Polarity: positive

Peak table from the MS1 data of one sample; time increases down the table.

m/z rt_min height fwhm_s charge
338.832 18.31 2.4e1 3 -
160.964 18.31 7.1e0 6 -
143.964 18.32 5.1e1 15 -
293.836 18.33 2.0e1 7 -
247.854 18.33 1.1e1 3 -
171.995 18.33 1.0e1 7 -
186.956 18.34 5.1e1 15 -
300.889 18.34 6.4e0 4 -
256.875 18.35 1.7e1 4 -
581.640 18.35 5.1e0 3 -
125.966 18.36 9.1e0 3 -
210.919 18.37 7.1e0 5 -
140.966 18.37 1.9e1 5 -
244.856 18.37 1.0e1 4 -
217.851 18.38 9.1e0 4 -
138.983 18.38 8.0e0 4 -
111.973 18.39 2.4e1 6 -
131.970 18.40 9.1e0 4 -
310.829 18.41 1.9e1 8 -
241.883 18.42 1.7e1 4 -
102.022 18.42 9.9e0 8 -
265.869 18.42 7.1e0 3 -
115.972 18.43 2.3e1 8 -
408.768 18.43 2.0e1 4 -
275.877 18.43 1.6e1 4 -
113.920 18.43 6.1e0 6 -
195.922 18.43 1.0e1 5 -
234.943 18.44 1.9e1 5 -
259.883 18.44 1.6e1 4 -
363.772 18.44 1.5e1 5 -
154.965 18.46 2.8e1 5 -
137.972 18.46 6.1e0 6 -
158.005 18.47 2.3e1 2 -
297.068 18.47 6.1e0 4 -
116.958 18.47 5.6e0 2 -
137.964 18.48 1.2e1 4 -
217.855 18.48 7.1e0 4 -
112.959 18.48 1.9e1 6 -
193.919 18.49 2.9e1 5 -
117.942 18.50 3.6e1 18 -
135.950 18.50 2.2e1 13 -
143.960 18.51 4.0e1 7 -
263.860 18.51 2.7e1 10 -
408.763 18.51 1.8e1 4 -
107.959 18.51 1.5e1 6 -
293.837 18.51 1.2e1 4 -
116.953 18.52 9.8e0 4 -
186.959 18.53 3.8e1 4 -
115.974 18.53 1.3e1 4 -
126.968 18.54 6.1e0 6 -
300.870 18.54 7.5e0 5 -
156.968 18.56 1.3e1 3 -
149.963 18.56 5.6e0 4 -
264.865 18.57 7.1e0 5 -
129.962 18.57 7.1e0 4 -
143.964 18.58 4.3e1 7 -
144.948 18.58 6.1e0 6 -
101.973 18.59 8.1e0 6 -
241.882 18.60 1.7e1 5 -
260.875 18.60 7.1e0 8 -
420.757 18.61 7.1e0 4 -
125.973 18.61 5.3e0 4 -
128.956 18.63 4.9e1 39 -
131.927 18.63 7.1e0 3 -
114.972 18.64 2.6e1 3 -
140.955 18.64 1.1e1 4 -
146.939 18.66 2.8e1 8 -
186.957 18.67 3.5e1 8 -
139.968 18.67 3.3e1 8 -
241.876 18.67 1.4e1 5 -
114.968 18.68 2.0e1 5 -
115.970 18.68 1.6e1 4 -
158.002 18.68 1.4e1 8 -
106.994 18.68 6.1e0 4 -
145.933 18.70 3.7e1 8 -
154.971 18.70 1.9e1 3 -
163.939 18.70 1.5e1 6 -
159.972 18.73 2.3e1 4 -
107.957 18.74 2.1e1 17 -
126.960 18.74 8.1e0 7 -
143.962 18.75 4.1e1 8 -
100.938 18.75 2.7e1 23 -
265.864 18.75 5.4e0 4 -
145.939 18.76 4.6e1 6 -
154.966 18.76 1.4e1 3 -
142.963 18.76 3.7e1 10 -
259.874 18.77 8.2e0 4 -
111.977 18.77 8.1e0 5 -
217.860 18.77 6.0e0 5 -
101.968 18.80 8.1e0 4 -
138.977 18.80 5.6e0 5 -
111.034 18.81 7.1e0 5 -
131.934 18.81 6.1e0 6 -
147.948 18.82 6.1e0 4 -
139.968 18.83 3.3e1 13 -
114.978 18.85 1.6e1 3 -
141.001 18.85 9.1e0 4 -
184.981 18.85 8.1e0 6 -
116.958 18.86 5.6e0 3 -
142.965 18.87 2.6e1 16 -
